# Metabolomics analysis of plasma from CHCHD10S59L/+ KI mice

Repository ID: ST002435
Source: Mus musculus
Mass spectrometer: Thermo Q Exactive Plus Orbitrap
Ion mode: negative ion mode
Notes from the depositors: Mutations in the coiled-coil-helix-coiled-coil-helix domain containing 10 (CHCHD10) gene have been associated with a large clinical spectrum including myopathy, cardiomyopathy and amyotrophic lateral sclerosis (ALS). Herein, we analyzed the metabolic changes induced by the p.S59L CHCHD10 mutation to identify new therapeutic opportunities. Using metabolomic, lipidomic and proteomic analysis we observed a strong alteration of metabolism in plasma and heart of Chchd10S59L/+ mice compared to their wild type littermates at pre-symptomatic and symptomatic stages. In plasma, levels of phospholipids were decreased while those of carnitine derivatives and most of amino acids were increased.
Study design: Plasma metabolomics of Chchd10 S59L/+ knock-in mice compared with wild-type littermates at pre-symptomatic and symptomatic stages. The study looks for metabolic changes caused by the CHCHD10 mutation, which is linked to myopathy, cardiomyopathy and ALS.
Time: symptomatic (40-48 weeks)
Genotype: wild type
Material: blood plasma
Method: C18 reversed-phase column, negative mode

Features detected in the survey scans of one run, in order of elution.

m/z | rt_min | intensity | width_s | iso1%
176.056 | 0.88 | 5.7e5 | 2 | -
219.866 | 0.88 | 5.6e5 | 2 | -
410.820 | 0.88 | 5.3e5 | 1 | -
292.859 | 0.88 | 5.1e5 | 1 | -
158.846 | 0.88 | 4.9e5 | 6 | -
334.843 | 0.88 | 4.9e5 | 1 | -
256.895 | 0.88 | 4.8e5 | 2 | -
380.006 | 0.88 | 4.8e5 | 2 | -
288.817 | 0.88 | 4.6e5 | 2 | -
319.812 | 0.88 | 4.4e5 | 2 | -
272.843 | 0.88 | 4.0e5 | 1 | -
270.846 | 0.88 | 3.8e5 | 1 | -
188.865 | 0.88 | 3.3e5 | 2 | -
321.809 | 0.88 | 3.2e5 | 1 | -
254.989 | 0.88 | 3.0e5 | 2 | -
408.925 | 0.88 | 2.7e5 | 1 | -
138.914 | 0.88 | 2.6e5 | 2 | -
304.791 | 0.88 | 2.5e5 | 1 | -
250.994 | 0.88 | 2.5e5 | 2 | -
250.843 | 0.88 | 2.4e5 | 1 | -
440.027 | 0.88 | 2.2e5 | 1 | -
363.878 | 0.88 | 1.9e5 | 1 | -
305.918 | 0.89 | 1.0e6 | 2 | -
189.988 | 0.89 | 9.9e5 | 2 | -
171.006 | 0.89 | 8.3e5 | 9 | -
230.858 | 0.89 | 8.1e5 | 2 | -
152.883 | 0.89 | 7.9e5 | 2 | -
221.863 | 0.89 | 7.2e5 | 2 | -
166.860 | 0.89 | 5.4e5 | 2 | -
168.857 | 0.89 | 5.3e5 | 2 | -
227.944 | 0.89 | 3.7e5 | 2 | -
286.820 | 0.89 | 3.3e5 | 2 | -
191.019 | 0.89 | 2.3e5 | 2 | -
205.963 | 0.89 | 2.2e5 | 2 | -
228.965 | 0.89 | 1.9e5 | 2 | -
197.733 | 0.89 | 1.9e5 | 4 | -
231.027 | 0.89 | 1.9e5 | 2 | -
213.968 | 0.89 | 1.6e5 | 2 | -
150.886 | 0.89 | 8.9e5 | 2 | -
258.892 | 0.89 | 3.7e5 | 1 | -
223.860 | 0.89 | 2.9e5 | 2 | -
192.988 | 0.89 | 2.5e5 | 2 | -
178.857 | 0.89 | 2.2e5 | 2 | -
221.951 | 0.89 | 2.1e5 | 2 | -
229.048 | 0.89 | 1.7e5 | 3 | -
256.059 | 0.89 | 8.1e5 | 3 | -
112.895 | 0.89 | 4.9e5 | 4 | -
161.841 | 0.89 | 3.1e5 | 12 | -
185.022 | 0.89 | 2.2e5 | 2 | -
82.971 | 0.89 | 1.9e5 | 3 | -
269.055 | 0.90 | 1.7e5 | 2 | -
213.017 | 0.90 | 5.1e5 | 4 | -
271.034 | 0.90 | 2.6e5 | 4 | -
349.995 | 0.90 | 1.6e5 | 2 | -
197.022 | 0.91 | 1.1e6 | 6 | -
258.983 | 0.91 | 5.0e5 | 2 | -
258.057 | 0.91 | 3.2e5 | 3 | -
118.898 | 0.91 | 2.5e5 | 3 | -
255.060 | 0.91 | 7.4e5 | 4 | -
234.081 | 0.91 | 5.2e5 | 4 | -
262.987 | 0.91 | 3.1e5 | 1 | -
162.977 | 0.91 | 2.1e5 | 2 | -
260.980 | 0.92 | 6.3e5 | 2 | -
196.061 | 0.92 | 3.0e5 | 2 | -
191.056 | 0.92 | 1.9e5 | 2 | -
208.072 | 0.92 | 2.5e5 | 2 | -
78.917 | 0.93 | 8.5e5 | 2 | -
310.982 | 0.94 | 6.9e5 | 2 | -
339.932 | 0.94 | 6.8e5 | 2 | -
273.026 | 0.94 | 6.7e5 | 2 | -
289.000 | 0.94 | 4.5e5 | 2 | -
379.083 | 0.94 | 3.5e5 | 2 | -
240.099 | 0.94 | 3.3e5 | 2 | -
385.137 | 0.94 | 3.0e5 | 2 | -
275.024 | 0.94 | 2.3e5 | 2 | -
171.077 | 0.94 | 1.1e6 | 2 | -
295.008 | 0.94 | 1.1e6 | 2 | -
216.064 | 0.94 | 7.6e5 | 2 | -
375.909 | 0.94 | 7.5e5 | 2 | -
431.142 | 0.94 | 6.7e5 | 1 | -
469.099 | 0.94 | 6.5e5 | 1 | -
377.906 | 0.94 | 6.4e5 | 2 | -
475.107 | 0.94 | 4.4e5 | 1 | -
341.929 | 0.94 | 3.9e5 | 2 | -
197.056 | 0.94 | 3.8e5 | 2 | -
491.081 | 0.94 | 3.8e5 | 1 | -
297.005 | 0.94 | 3.2e5 | 1 | -
551.101 | 0.94 | 3.0e5 | 1 | -
383.967 | 0.94 | 2.7e5 | 2 | -
267.073 | 0.94 | 2.6e5 | 2 | -
701.192 | 0.94 | 2.1e5 | 1 | -
379.903 | 0.94 | 1.9e5 | 2 | -
352.966 | 0.94 | 1.6e5 | 1 | -
223.831 | 0.95 | 1.1e6 | 2 | -
351.001 | 0.95 | 1.0e6 | 2 | -
357.009 | 0.95 | 9.3e5 | 1 | -
232.902 | 0.95 | 7.3e5 | 1 | -
433.004 | 0.95 | 6.7e5 | 1 | -
372.983 | 0.95 | 6.5e5 | 1 | -
285.990 | 0.95 | 6.0e5 | 4 | -
198.917 | 0.95 | 5.9e5 | 2 | -
247.094 | 0.95 | 5.4e5 | 2 | -
159.077 | 0.95 | 5.2e5 | 2 | -
319.812 | 0.95 | 4.9e5 | 1 | -
454.985 | 0.95 | 4.2e5 | 1 | -
136.917 | 0.95 | 3.9e5 | 2 | -
448.978 | 0.95 | 3.6e5 | 1 | -
261.026 | 0.95 | 3.5e5 | 1 | -
308.099 | 0.95 | 3.5e5 | 2 | -
149.008 | 0.95 | 3.3e5 | 1 | -
342.941 | 0.95 | 2.8e5 | 1 | -
439.086 | 0.95 | 2.7e5 | 1 | -
158.925 | 0.95 | 2.6e5 | 1 | -
353.037 | 0.95 | 2.6e5 | 1 | -
331.055 | 0.95 | 2.6e5 | 1 | -
567.076 | 0.95 | 2.3e5 | 1 | -
321.809 | 0.95 | 2.2e5 | 2 | -
290.998 | 0.95 | 2.1e5 | 2 | -
470.960 | 0.95 | 2.0e5 | 1 | -
446.674 | 0.95 | 1.9e5 | 4 | -
157.061 | 0.95 | 1.9e5 | 3 | -
225.828 | 0.95 | 1.8e5 | 2 | -
381.812 | 0.95 | 1.7e5 | 1 | -
306.964 | 0.95 | 1.7e5 | 2 | -
314.906 | 0.95 | 6.3e5 | 1 | -
122.975 | 0.95 | 5.7e5 | 2 | -
209.030 | 0.95 | 4.9e5 | 2 | -
172.898 | 0.95 | 4.5e5 | 2 | -
191.019 | 0.95 | 4.1e5 | 1 | -
333.060 | 0.95 | 4.0e5 | 2 | -
98.973 | 0.95 | 2.8e5 | 2 | -
274.888 | 0.95 | 2.4e5 | 1 | -
176.019 | 0.95 | 2.1e5 | 1 | -
323.027 | 0.95 | 1.9e5 | 1 | -
261.805 | 0.95 | 4.6e5 | 2 | -
181.841 | 0.95 | 2.6e5 | 2 | -
102.018 | 0.96 | 5.6e5 | 6 | -
289.069 | 0.96 | 1.6e5 | 3 | -
203.799 | 0.96 | 1.1e6 | 12 | -
229.012 | 0.96 | 1.0e6 | 10 | -
251.787 | 0.97 | 2.9e5 | 8 | -
245.043 | 0.97 | 1.9e5 | 6 | -
138.889 | 0.97 | 6.9e5 | 8 | -
202.802 | 0.98 | 3.3e5 | 11 | -
249.789 | 0.98 | 1.8e5 | 9 | -
247.750 | 0.98 | 3.3e5 | 6 | -
244.756 | 0.98 | 2.4e5 | 8 | -
170.847 | 0.98 | 1.7e5 | 9 | -
240.761 | 0.98 | 1.7e5 | 6 | -
213.802 | 0.99 | 2.2e5 | 3 | -
237.765 | 0.99 | 4.1e5 | 8 | -
262.077 | 0.99 | 3.9e5 | 14 | -
89.023 | 0.99 | 1.1e6 | 2 | -
176.836 | 0.99 | 8.5e5 | 6 | -
175.839 | 0.99 | 3.3e5 | 6 | -
80.974 | 0.99 | 2.3e5 | 9 | -
283.710 | 1.00 | 4.8e5 | 5 | -
283.055 | 1.00 | 3.0e5 | 7 | -
144.869 | 1.00 | 2.4e5 | 9 | -
204.791 | 1.00 | 1.6e5 | 6 | -
208.811 | 1.00 | 1.6e5 | 6 | -
207.811 | 1.00 | 1.1e6 | 7 | -
287.706 | 1.00 | 1.0e6 | 6 | -
210.808 | 1.00 | 1.8e5 | 6 | -
289.703 | 1.01 | 3.8e5 | 5 | -
124.890 | 1.01 | 3.8e5 | 10 | -
206.788 | 1.01 | 1.8e5 | 5 | -
211.805 | 1.02 | 8.8e5 | 7 | -
119.034 | 1.02 | 1.1e6 | 8 | -
173.842 | 1.02 | 3.5e5 | 7 | -
276.914 | 1.02 | 1.7e5 | 5 | -
278.911 | 1.03 | 1.9e5 | 3 | -
154.868 | 1.03 | 5.2e5 | 8 | -
156.865 | 1.03 | 2.9e5 | 11 | -
125.872 | 1.04 | 6.3e5 | 7 | -
154.898 | 1.04 | 3.8e5 | 12 | -
152.871 | 1.04 | 2.9e5 | 6 | -
316.707 | 1.04 | 1.9e5 | 4 | -
197.734 | 1.04 | 1.7e5 | 6 | -
253.784 | 1.04 | 1.7e5 | 6 | -
177.844 | 1.04 | 7.7e5 | 11 | -
127.869 | 1.04 | 3.7e5 | 6 | -
168.831 | 1.04 | 3.2e5 | 5 | -
181.838 | 1.04 | 2.5e5 | 3 | -
219.862 | 1.04 | 2.3e5 | 4 | -
138.895 | 1.04 | 1.9e5 | 6 | -
161.849 | 1.05 | 1.0e6 | 11 | -
179.841 | 1.05 | 9.2e5 | 6 | -
434.580 | 1.05 | 4.8e5 | 2 | -
187.873 | 1.05 | 3.8e5 | 4 | -
432.583 | 1.05 | 3.6e5 | 2 | -
146.081 | 1.05 | 3.6e5 | 3 | -
203.844 | 1.05 | 3.4e5 | 11 | -
156.895 | 1.05 | 3.3e5 | 11 | -
436.577 | 1.05 | 3.1e5 | 2 | -
211.830 | 1.05 | 2.5e5 | 6 | -
430.586 | 1.05 | 2.0e5 | 2 | -
478.530 | 1.05 | 2.0e5 | 2 | -
141.867 | 1.05 | 2.0e5 | 4 | -
163.846 | 1.05 | 9.7e5 | 10 | -
